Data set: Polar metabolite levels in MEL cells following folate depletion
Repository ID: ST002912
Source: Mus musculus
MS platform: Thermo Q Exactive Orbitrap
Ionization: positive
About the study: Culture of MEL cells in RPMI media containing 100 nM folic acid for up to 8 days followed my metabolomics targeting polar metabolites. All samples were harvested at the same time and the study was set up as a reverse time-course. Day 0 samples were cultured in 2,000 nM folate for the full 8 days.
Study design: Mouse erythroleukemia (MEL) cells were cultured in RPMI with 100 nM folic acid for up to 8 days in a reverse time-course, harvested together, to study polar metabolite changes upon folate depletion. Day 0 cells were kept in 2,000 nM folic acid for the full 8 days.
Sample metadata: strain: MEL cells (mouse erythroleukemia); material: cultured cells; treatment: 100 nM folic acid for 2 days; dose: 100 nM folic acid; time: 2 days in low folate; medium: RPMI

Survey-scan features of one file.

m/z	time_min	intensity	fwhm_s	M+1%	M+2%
260.196	7.29	1.8e5	11	-	-
288.203	7.29	1.7e5	14	-	-
225.071	7.29	1.6e5	9	-	-
255.008	7.29	1.1e5	9	-	-
269.211	7.29	1.0e5	9	-	-
198.112	7.29	1.0e5	144	-	-
247.128	7.29	1.0e5	9	-	-
334.160	7.29	9.5e4	7	-	-
281.135	7.29	9.4e4	9	-	-
252.053	7.29	9.4e4	3	-	-
414.246	7.29	9.3e4	9	-	-
281.113	7.29	8.6e4	8	-	-
253.103	7.29	8.3e4	11	-	-
364.342	7.29	8.3e4	7	-	-
344.227	7.29	8.0e4	7	-	-
346.258	7.29	7.7e4	13	-	-
407.203	7.29	7.5e4	9	-	-
308.043	7.29	7.4e4	7	-	-
275.233	7.29	7.1e4	5	-	-
372.065	7.29	7.0e4	9	-	-
403.230	7.29	7.0e4	10	-	-
242.125	7.33	9.1e5	16	-	-
175.071	7.33	7.3e5	14	-	-
210.196	7.33	5.6e5	46	-	-
154.044	7.33	4.8e5	134	-	-
310.176	7.33	1.7e5	15	-	-
394.352	7.33	1.4e5	9	-	-
258.072	7.33	1.0e5	8	-	-
344.243	7.33	1.0e5	9	-	-
279.093	7.33	9.2e4	7	-	-
454.408	7.33	9.0e4	7	-	-
297.242	7.33	8.7e4	7	-	-
305.171	7.33	8.0e4	7	-	-
258.109	7.33	6.9e4	7	-	-
171.149	7.37	6.4e5	417	-	-
116.055	7.37	4.2e5	14	-	-
158.045	7.37	3.0e5	14	-	-
290.134	7.37	2.7e5	9	-	-
433.330	7.37	2.3e5	6	-	-
514.313	7.37	1.8e5	11	-	-
262.091	7.37	1.8e5	7	-	-
214.038	7.37	1.6e5	9	-	-
310.107	7.37	1.5e5	11	-	-
530.275	7.37	1.3e5	7	-	-
380.336	7.37	1.1e5	7	-	-
363.097	7.37	9.1e4	7	-	-
416.047	7.37	9.0e4	7	-	-
400.268	7.37	8.8e4	7	-	-
309.949	7.37	8.6e4	7	-	-
308.117	7.37	8.3e4	9	-	-
314.096	7.37	7.8e4	7	-	-
138.052	7.40	8.6e5	16	-	-
236.070	7.40	3.7e5	16	-	-
207.626	7.40	3.2e5	11	-	-
343.258	7.40	2.6e5	18	-	-
257.124	7.40	2.3e5	11	-	-
444.160	7.40	1.7e5	11	-	-
532.384	7.40	1.5e5	7	-	-
407.176	7.40	1.4e5	9	6	-
256.175	7.40	1.4e5	13	-	-
264.107	7.40	1.3e5	7	-	-
498.280	7.40	1.2e5	7	-	-
448.362	7.40	1.2e5	7	-	-
308.184	7.40	9.8e4	7	-	-
384.143	7.42	1.6e5	14	-	-
160.034	7.44	5.5e5	14	-	-
245.113	7.44	4.5e5	14	-	-
221.017	7.44	4.3e5	23	-	-
354.202	7.44	4.2e5	21	-	-
761.585	7.44	3.2e5	18	-	-
758.566	7.44	3.1e5	34	-	-
329.097	7.44	3.1e5	16	-	-
501.389	7.44	2.7e5	15	47	-
398.202	7.44	2.3e5	8	-	-
158.092	7.44	2.3e5	16	-	-
355.205	7.44	1.9e5	7	-	-
298.096	7.44	1.8e5	7	-	-
213.054	7.44	1.7e5	11	-	-
281.135	7.44	1.6e5	7	-	-
269.080	7.44	1.4e5	9	-	-
467.123	7.44	1.4e5	7	-	-
252.144	7.44	1.4e5	11	-	-
292.113	7.44	1.3e5	7	-	-
428.239	7.44	1.3e5	7	-	-
406.125	7.44	1.2e5	7	-	-
362.119	7.44	1.2e5	7	-	-
358.199	7.44	1.2e5	7	-	-
359.203	7.44	1.1e5	9	-	-
499.285	7.44	1.1e5	7	-	-
228.086	7.48	8.3e5	14	-	-
116.081	7.48	5.3e5	16	-	-
307.113	7.48	4.1e5	21	-	-
778.514	7.48	3.5e5	16	-	-
237.147	7.48	3.0e5	11	-	-
234.077	7.48	3.0e5	76	-	-
453.404	7.48	2.9e5	21	-	-
185.092	7.48	2.8e5	14	-	-
353.120	7.48	2.1e5	72	-	-
115.934	7.48	1.8e5	9	-	-
457.111	7.48	1.8e5	11	8	-
313.143	7.48	1.7e5	8	-	-
344.227	7.48	1.7e5	7	-	-
409.270	7.48	1.4e5	7	-	-
71.073	7.48	1.4e5	14	-	-
331.002	7.48	1.4e5	7	-	-
426.248	7.48	1.4e5	7	-	-
352.061	7.48	1.4e5	7	-	-
507.350	7.48	1.3e5	9	-	-
359.254	7.48	1.3e5	9	-	-
297.242	7.48	1.2e5	7	-	-
442.243	7.48	1.2e5	7	9	-
499.207	7.48	1.1e5	7	-	-
439.100	7.48	1.1e5	7	-	-
383.219	7.48	1.0e5	7	-	-
307.952	7.48	1.0e5	7	-	-
350.326	7.48	9.0e4	7	-	-
378.132	7.50	1.9e5	14	4	-
786.598	7.52	4.5e5	21	-	-
232.137	7.52	3.4e5	14	-	-
194.102	7.52	3.0e5	9	-	-
506.347	7.52	2.4e5	15	-	-
189.179	7.52	2.3e5	44	-	-
347.155	7.52	2.0e5	6	-	-
156.149	7.52	2.0e5	37	-	-
103.955	7.52	1.7e5	57	-	-
338.163	7.52	1.6e5	24	-	-
352.320	7.52	1.4e5	7	-	-
307.121	7.52	1.4e5	7	-	-
356.208	7.52	9.8e4	7	-	-
287.196	7.52	9.5e4	7	-	-
394.221	7.52	9.0e4	7	-	-
257.124	7.56	2.0e5	6	-	-
385.219	7.56	1.6e5	15	-	-
304.150	7.56	1.4e5	15	-	-
384.187	7.56	1.3e5	13	-	-
328.161	7.56	1.3e5	23	-	-
313.175	7.56	1.2e5	17	-	-
344.262	7.56	1.2e5	9	-	-
349.160	7.56	1.1e5	7	-	-
398.228	7.56	1.1e5	7	-	-
326.017	7.56	9.7e4	16	-	-
272.137	7.56	8.6e4	11	-	-
354.285	7.56	8.6e4	7	-	-
371.325	7.56	8.2e4	9	-	-
272.185	7.56	7.9e4	7	-	-
389.214	7.56	7.0e4	9	-	-
116.076	7.59	7.1e5	7	-	-
130.159	7.59	5.9e5	94	-	-
116.106	7.59	5.3e5	11	-	-
184.085	7.59	2.2e5	16	-	-
87.092	7.59	1.8e5	18	-	-
186.196	7.59	1.6e5	11	-	-
400.254	7.59	1.3e5	7	-	-
143.081	7.59	1.2e5	11	-	-
256.175	7.59	1.1e5	7	-	-
444.140	7.59	8.9e4	18	-	-
421.335	7.59	8.0e4	7	-	-
334.332	7.59	6.9e4	7	-	-
284.205	7.59	6.8e4	7	-	-
343.233	7.63	5.5e5	14	11	-
746.603	7.63	2.1e5	28	-	-
131.118	7.63	1.3e5	14	-	-
460.269	7.63	1.1e5	54	-	-
112.087	7.63	1.1e5	14	-	-
259.238	7.63	1.0e5	47	-	-
360.977	7.63	9.9e4	57	-	-
448.363	7.63	9.2e4	18	-	-
350.326	7.63	8.8e4	11	-	-
473.102	7.63	8.5e4	9	-	-
205.118	7.63	8.5e4	9	-	-
328.222	7.63	7.5e4	7	-	-
326.195	7.63	7.3e4	7	-	-
302.232	7.63	7.0e4	9	-	-
147.044	7.67	8.5e5	16	11	-
229.154	7.67	7.6e5	16	-	-
119.049	7.67	7.1e5	16	-	-
422.159	7.67	3.8e5	28	-	-
130.067	7.67	3.1e5	14	-	-
404.148	7.67	2.8e5	16	9	-
204.063	7.67	2.6e5	9	-	-
263.076	7.67	2.5e5	23	18	-
415.042	7.67	2.4e5	54	22	61
173.081	7.67	1.7e5	16	-	-
183.078	7.67	1.7e5	14	-	-
167.154	7.67	1.6e5	71	-	-
186.149	7.67	1.5e5	69	-	-
377.112	7.67	1.5e5	15	-	-
245.233	7.67	1.3e5	48	-	-
198.112	7.67	1.1e5	69	-	-
358.200	7.67	1.0e5	35	-	-
444.308	7.67	9.7e4	55	-	-
281.113	7.67	8.6e4	9	-	-
308.133	7.67	8.1e4	22	-	-
105.954	7.67	8.0e4	41	-	-
290.268	7.67	7.7e4	60	-	-
268.085	7.71	6.2e5	15	12	-
156.074	7.71	2.7e5	14	-	-
182.073	7.71	2.7e5	9	-	-
127.076	7.71	2.6e5	9	-	-
182.088	7.71	2.2e5	9	-	-
226.045	7.71	2.2e5	16	-	-
331.161	7.71	1.9e5	15	-	-
170.092	7.71	1.9e5	14	-	-
171.075	7.71	1.8e5	11	-	-
288.202	7.71	1.7e5	16	-	-
403.171	7.71	1.6e5	10	10	-
333.169	7.71	1.5e5	10	-	-
144.096	7.71	1.4e5	9	-	-
149.013	7.71	1.4e5	46	-	-
261.054	7.71	1.3e5	13	-	-
121.065	7.71	1.3e5	11	-	-
170.081	7.71	1.2e5	14	-	-
142.096	7.71	1.2e5	14	-	-
813.681	7.71	9.0e4	11	-	-
194.113	7.71	8.9e4	14	-	-
413.197	7.71	8.4e4	9	-	-
356.243	7.71	8.1e4	41	-	-
107.049	7.71	7.8e4	9	-	-
215.175	7.71	7.7e4	9	-	-
326.070	7.71	7.0e4	14	-	-
332.145	7.73	7.0e4	11	-	-
146.081	7.75	3.3e5	14	-	-
364.117	7.75	2.3e5	10	-	-
229.199	7.75	1.4e5	71	-	-
263.123	7.75	1.1e5	13	-	-
260.196	7.75	1.0e5	20	-	-
759.570	7.75	9.0e4	11	-	-
373.123	7.75	7.9e4	11	-	-
254.175	7.75	7.7e4	18	-	-
437.345	7.75	7.6e4	55	-	-
154.134	7.75	6.9e4	14	-	-
708.511	7.78	1.8e5	62	-	-
457.190	7.78	1.5e5	22	8	-
168.138	7.78	1.4e5	67	-	-
189.087	7.78	1.2e5	16	-	-
680.479	7.78	9.7e4	25	-	-
144.138	7.78	9.0e4	18	-	-
415.218	7.78	8.7e4	13	-	-
146.027	7.78	8.4e4	32	-	-
214.099	7.78	7.6e4	25	-	-
191.111	7.78	7.6e4	25	-	-
116.106	7.78	7.4e4	11	-	-
285.181	7.78	7.1e4	7	-	-
128.107	7.82	3.9e5	78	-	-
273.253	7.82	3.7e5	59	20	-
431.384	7.82	2.2e5	62	-	-
435.208	7.82	1.1e5	31	10	-
242.077	7.82	9.7e4	11	-	-
155.107	7.82	8.0e4	69	-	-
152.057	7.82	7.4e4	25	-	-
142.086	7.82	7.0e4	16	-	-
151.096	7.86	8.7e4	58	-	-
267.155	7.90	8.0e5	36	11	-
224.058	7.90	3.6e5	18	-	-
417.209	7.90	3.2e5	12	18	4
235.128	7.90	2.6e5	18	-	-
369.213	7.90	2.5e5	21	14	-
138.055	7.90	2.4e5	41	-	-
144.065	7.90	2.1e5	39	-	-
233.914	7.90	2.0e5	39	-	-
217.154	7.90	1.8e5	16	-	-
261.144	7.90	1.6e5	23	-	-
148.097	7.90	1.6e5	64	-	-
404.129	7.90	1.6e5	24	-	-
371.128	7.90	1.4e5	34	-	-
223.100	7.90	9.9e4	32	-	-
464.373	7.90	9.2e4	20	-	-
255.008	7.90	8.7e4	51	-	-
245.222	7.90	7.5e4	46	-	-
302.136	7.90	7.4e4	12	-	-
205.090	7.94	1.8e5	37	-	-
218.113	7.94	1.6e5	21	-	-
253.129	7.94	1.4e5	12	-	-
222.043	7.94	1.0e5	14	-	-
247.057	7.94	9.0e4	9	-	-
424.543	7.94	8.8e4	15	-	-
251.981	7.94	8.3e4	32	-	-
252.071	7.94	7.6e4	13	-	-
146.117	7.94	7.1e4	18	-	-
148.025	7.94	6.9e4	30	-	-
158.118	7.94	6.8e4	44	-	-
371.113	7.96	2.1e5	13	8	-
330.263	7.96	1.2e5	61	-	-
405.570	7.98	3.3e5	13	27	-
97.991	7.98	3.0e5	78	-	-
436.341	7.98	1.9e5	64	-	-
832.113	7.98	1.8e5	16	-	-
126.055	7.98	1.2e5	37	-	-
359.203	7.98	1.2e5	13	-	-
257.153	7.98	9.5e4	6	-	-
90.014	7.98	8.1e4	12	-	-
171.132	7.98	7.8e4	25	-	-
366.132	8.01	6.8e5	10	16	2
257.026	8.01	1.7e5	15	-	-
380.148	8.01	9.5e4	9	10	-
217.191	8.01	9.0e4	51	-	-
128.953	8.01	8.5e4	41	-	-
229.093	8.01	7.1e4	12	-	-
246.097	8.05	4.8e5	14	-	-
350.101	8.05	1.1e5	9	-	-
199.623	8.05	1.0e5	16	-	-
186.196	8.05	9.3e4	51	-	-
112.087	8.05	8.9e4	18	-	-
236.998	8.05	8.1e4	46	-	-
207.124	8.05	7.5e4	44	-	-
316.284	8.05	7.4e4	60	-	-
165.113	8.05	6.8e4	32	-	-
362.085	8.07	2.5e5	13	9	-
170.129	8.09	8.3e5	32	-	-
194.117	8.09	4.2e5	225	-	-
401.114	8.09	3.3e5	24	19	-
234.097	8.09	2.9e5	16	-	-
274.187	8.09	1.7e5	17	-	-
324.216	8.09	1.1e5	59	-	-
284.135	8.09	1.1e5	16	-	-
177.087	8.09	9.6e4	46	-	-
289.248	8.09	9.5e4	60	-	-
275.015	8.09	7.0e4	10	-	-
288.253	8.09	6.9e4	64	-	-
198.089	8.13	7.6e5	14	-	-
172.133	8.13	3.4e5	74	-	-
147.022	8.13	3.2e5	23	-	-
89.034	8.13	2.4e5	18	-	-
298.096	8.13	1.5e5	40	-	-
951.154	8.13	9.6e4	21	-	-
249.108	8.13	8.7e4	12	-	-
383.103	8.13	8.3e4	32	-	-
148.133	8.13	7.2e4	21	-	-
172.067	8.25	8.0e5	14	-	-
236.149	8.25	3.3e5	21	19	-
188.035	8.25	1.7e5	12	-	-
139.018	8.25	1.6e5	62	-	-
252.053	8.25	1.5e5	12	-	-
149.027	8.25	1.3e5	12	-	-
243.108	8.25	1.3e5	21	-	-
277.199	8.25	1.2e5	60	-	-
355.233	8.25	1.2e5	16	-	-
248.123	8.25	8.6e4	23	-	-
246.181	8.25	7.7e4	16	-	-
471.292	8.25	7.0e4	16	-	-
224.113	8.32	1.2e5	16	-	-
168.077	8.32	8.8e4	51	-	-
227.175	8.32	7.4e4	46	-	-
380.112	8.36	3.9e5	12	11	-
261.108	8.36	3.1e5	14	12	-
243.097	8.36	2.1e5	16	-	-
951.044	8.36	1.4e5	16	-	-
246.001	8.36	1.1e5	21	-	-
150.112	8.36	1.0e5	48	-	-
285.199	8.36	9.0e4	49	-	-
228.232	8.36	8.6e4	69	-	-
246.133	8.36	7.9e4	64	-	-
406.131	8.38	2.3e5	18	20	-
384.149	8.38	1.8e5	33	25	-
295.023	8.38	7.8e4	26	-	-
203.102	8.40	8.7e5	16	11	-
164.995	8.40	8.0e5	11	-	-
234.997	8.40	4.3e5	14	-	-
285.013	8.40	3.9e5	9	-	-
288.118	8.40	3.6e5	22	-	-
106.086	8.40	3.4e5	28	-	-
402.093	8.40	3.2e5	10	17	-
258.073	8.40	3.0e5	9	-	-
230.027	8.40	3.0e5	51	-	-
158.154	8.40	2.7e5	64	-	-
666.131	8.40	2.7e5	14	31	-
425.169	8.40	2.5e5	9	-	-
247.129	8.40	2.1e5	21	-	-
256.979	8.40	2.1e5	11	-	-
429.208	8.40	2.0e5	10	-	-
362.119	8.40	1.8e5	22	8	-
247.044	8.40	1.5e5	11	-	-
245.042	8.40	1.4e5	34	-	-
352.117	8.40	1.4e5	18	-	-
503.030	8.40	1.3e5	8	-	-
123.040	8.40	1.3e5	55	-	-
441.154	8.40	1.0e5	15	-	-
227.102	8.40	9.9e4	21	-	-
245.113	8.40	9.6e4	18	-	-
290.123	8.40	9.5e4	29	-	-
709.514	8.40	9.2e4	55	-	-
813.681	8.40	8.5e4	18	-	-
358.233	8.40	7.8e4	19	-	-
468.988	8.40	7.8e4	7	-	-
664.459	8.40	7.7e4	57	-	-
136.022	8.40	7.6e4	51	-	-
300.645	8.40	7.5e4	29	-	-
221.113	8.40	7.5e4	14	-	-
718.572	8.40	7.0e4	21	-	-
351.031	8.42	2.0e5	10	-	-
291.021	8.42	1.9e5	14	-	-
515.090	8.42	1.7e5	7	-	-
285.004	8.42	7.8e4	9	-	-
574.094	8.44	9.2e5	16	18	-
173.021	8.44	6.9e5	11	-	-
291.639	8.44	2.8e5	47	22	-
98.984	8.44	2.7e5	14	-	-
364.135	8.44	2.1e5	41	-	-
273.053	8.44	1.4e5	10	-	-
347.016	8.44	1.3e5	9	-	-
